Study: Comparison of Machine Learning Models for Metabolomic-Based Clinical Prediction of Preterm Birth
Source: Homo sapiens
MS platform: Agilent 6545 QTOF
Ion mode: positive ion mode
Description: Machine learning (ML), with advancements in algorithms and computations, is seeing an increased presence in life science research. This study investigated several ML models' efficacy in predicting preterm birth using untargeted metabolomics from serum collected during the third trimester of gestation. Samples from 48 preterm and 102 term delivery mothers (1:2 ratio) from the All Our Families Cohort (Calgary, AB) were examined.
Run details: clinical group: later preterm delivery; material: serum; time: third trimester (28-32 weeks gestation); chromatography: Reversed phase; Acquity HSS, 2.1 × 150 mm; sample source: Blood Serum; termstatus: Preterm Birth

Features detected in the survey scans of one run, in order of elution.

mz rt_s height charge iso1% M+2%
285.130 391 5.0e2 - - -
302.032 392 1.6e3 - - -
304.028 392 1.2e3 - - -
477.302 392 2.6e3 1 21 -
107.085 392 7.8e2 - - -
219.174 392 8.1e2 - - -
441.255 393 6.6e2 2 49 -
522.331 393 8.0e2 - - -
193.120 393 2.2e3 - - -
432.256 393 2.2e3 - - -
294.167 394 5.4e2 - - -
259.130 394 5.0e2 - - -
291.120 394 4.7e2 - - -
117.069 395 5.2e2 - - -
227.104 395 5.0e2 - - -
121.088 395 1.5e3 - - -
219.099 395 7.1e2 - - -
144.138 396 3.0e3 - - -
263.125 396 2.0e3 1 14 -
463.271 396 4.7e2 - - -
387.234 396 2.0e3 1 19 -
208.133 396 6.7e2 - - -
236.162 396 5.4e2 - - -
261.169 397 1.3e3 - - -
150.062 397 4.6e2 - - -
285.165 397 1.1e3 - - -
170.575 397 1.1e3 - - -
305.133 397 9.6e2 - - -
287.183 397 7.2e2 - - -
243.158 398 1.8e3 - - -
331.208 398 1.4e3 - - -
214.143 398 8.2e2 - - -
132.004 399 1.3e3 - - -
156.138 399 5.2e2 - - -
369.141 399 4.9e2 - - -
401.167 400 2.6e3 1 16 -
225.110 400 5.2e2 - - -
285.094 400 4.6e2 - - -
227.125 400 1.8e3 - - -
131.001 400 8.6e2 - - -
188.000 400 5.4e2 - - -
609.381 401 3.4e3 1 24 -
142.562 401 2.0e3 - - -
289.095 401 1.3e3 - - -
113.096 401 5.7e2 - - -
187.132 401 4.7e2 - - -
109.101 401 2.2e3 - - -
183.101 401 9.8e2 - - -
311.145 401 8.5e2 - - -
653.407 402 2.8e3 1 27 -
170.154 402 9.0e2 - - -
119.086 403 5.6e2 - - -
375.234 403 1.5e3 1 17 -
697.433 404 1.5e3 1 34 -
265.177 405 9.2e2 - - -
360.211 405 1.3e3 2 45 -
253.177 405 9.0e2 - - -
238.143 405 5.2e2 - - -
253.140 406 1.0e3 - - -
301.161 406 5.7e2 - - -
297.130 406 8.8e2 - - -
269.172 406 7.1e2 - - -
382.224 406 1.8e3 2 45 -
741.458 406 8.6e2 1 36 -
261.109 406 8.2e2 - - -
404.237 407 1.6e3 - - -
329.191 407 6.2e2 - - -
275.088 407 5.5e2 - - -
107.966 407 4.7e2 - - -
237.109 407 1.7e3 - - -
177.089 407 8.4e2 - - -
419.260 407 8.1e2 - - -
334.237 408 1.8e3 1 19 -
112.059 408 6.3e2 - - -
193.120 408 1.7e3 - - -
226.974 408 1.1e3 - - -
251.125 408 1.0e3 - - -
123.081 408 6.5e2 - - -
267.120 409 5.7e2 - - -
404.739 409 6.6e2 - - -
155.107 409 5.9e2 - - -
785.484 409 5.3e2 - - -
426.250 409 1.5e3 2 45 -
249.146 409 1.4e3 - - -
126.549 409 5.5e2 - - -
210.146 410 3.3e3 1 13 -
188.164 410 1.4e3 - - -
217.081 410 5.2e2 - - -
339.177 410 7.1e2 - - -
448.264 410 1.1e3 - - -
585.269 411 6.1e2 - - -
345.188 411 6.0e2 - - -
463.286 411 6.0e2 - - -
448.765 411 6.2e2 - - -
219.174 412 1.1e3 - - -
90.008 412 5.8e2 - - -
113.963 412 2.2e3 - - -
277.141 412 9.6e2 - - -
171.117 413 4.6e2 - - -
389.213 413 6.9e2 - - -
